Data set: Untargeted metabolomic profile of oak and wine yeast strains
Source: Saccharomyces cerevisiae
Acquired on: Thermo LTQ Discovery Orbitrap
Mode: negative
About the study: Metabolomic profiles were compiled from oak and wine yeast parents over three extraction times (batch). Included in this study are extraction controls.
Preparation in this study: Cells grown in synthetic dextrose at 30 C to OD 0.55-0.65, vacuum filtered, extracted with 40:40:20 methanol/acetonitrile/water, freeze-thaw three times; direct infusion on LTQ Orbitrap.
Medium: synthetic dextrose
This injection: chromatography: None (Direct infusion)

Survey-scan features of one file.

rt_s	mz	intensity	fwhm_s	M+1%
3	195.887	5.1e4	3	-
4	367.106	7.8e5	2	11
4	366.109	1.8e5	2	-
4	118.943	1.7e5	6	-
4	168.028	1.1e5	2	-
5	178.964	2.3e5	4	-
5	238.892	1.3e5	3	-
5	360.971	1.2e5	4	-
5	393.085	1.2e5	3	-
5	775.466	7.7e4	2	-
5	677.498	7.6e4	14	-
5	571.290	6.8e4	5	-
5	378.073	6.5e4	2	-
5	178.973	4.3e4	3	-
5	303.952	3.5e4	2	-
5	137.028	8.3e5	2	-
5	293.180	6.2e5	8	17
5	277.024	6.1e5	2	-
5	279.164	4.8e5	7	-
5	338.989	3.8e5	9	7
5	259.023	3.4e5	10	-
5	216.919	2.9e5	10	-
5	404.045	1.9e5	8	-
5	308.199	1.3e5	8	-
5	299.006	1.3e5	5	-
5	285.010	1.2e5	2	-
5	238.985	9.9e4	4	-
5	323.190	9.8e4	9	-
5	190.964	7.3e4	10	-
5	134.048	6.9e4	8	-
5	479.070	6.7e4	3	-
5	294.038	5.8e4	3	-
5	171.007	5.2e4	8	-
5	313.045	3.9e4	4	-
5	147.050	3.6e4	4	-
6	168.991	1.9e5	11	-
6	174.938	9.0e4	9	-
6	174.947	7.9e4	3	-
6	265.996	7.3e4	3	-
6	302.534	6.8e4	7	-
6	309.175	5.1e4	9	-
6	218.914	3.4e4	7	-
6	316.376	2.2e4	3	-
6	96.961	1.4e7	2	-
6	272.232	6.2e4	8	-
6	241.012	6.0e4	9	-
6	158.926	3.2e4	8	-
6	176.937	2.5e4	2	-
7	265.148	4.1e5	10	15
7	269.213	7.1e4	9	-
7	117.037	4.2e4	11	-
7	565.049	3.9e4	6	-
7	317.162	2.4e4	3	-
7	439.077	2.4e4	7	-
7	216.910	2.2e6	7	-
7	336.859	1.9e5	6	-
7	218.906	1.7e5	8	-
7	314.877	1.4e5	4	-
7	143.108	1.3e5	12	-
7	297.244	9.2e4	8	-
7	280.167	5.8e4	6	-
7	458.939	3.8e4	4	-
7	217.910	2.9e4	3	-
7	205.036	2.2e4	3	-
8	283.265	2.8e6	9	-
8	171.140	4.1e5	7	10
8	199.171	2.9e5	8	15
8	325.185	2.8e5	9	22
8	98.965	1.2e5	7	-
8	97.960	1.1e5	7	-
8	91.041	1.0e5	8	-
8	223.029	8.0e4	9	-
8	263.476	6.2e4	7	-
8	289.033	5.5e4	10	-
8	275.018	4.1e4	5	-
8	356.902	3.5e4	5	-
8	285.272	3.4e4	6	-
8	210.089	2.5e4	3	-
8	316.661	2.4e4	4	-
8	96.961	1.8e7	5	-
8	194.928	4.7e6	6	-
8	255.233	3.3e6	9	15
8	227.202	2.8e6	7	12
8	98.956	7.8e5	8	-
8	253.218	5.2e5	7	16
8	271.228	3.4e5	8	-
8	299.260	2.8e5	8	21
8	311.169	2.7e5	9	19
8	330.851	1.4e5	4	-
8	272.089	1.2e5	10	-
8	143.047	9.8e4	11	-
8	297.154	8.3e4	9	-
8	131.036	6.7e4	8	-
8	195.927	6.4e4	6	-
8	241.218	4.9e4	7	-
8	370.804	4.5e4	3	-
9	79.958	2.6e6	5	-
9	281.249	7.4e5	9	19
9	352.833	3.4e5	6	-
9	130.088	1.4e5	7	-
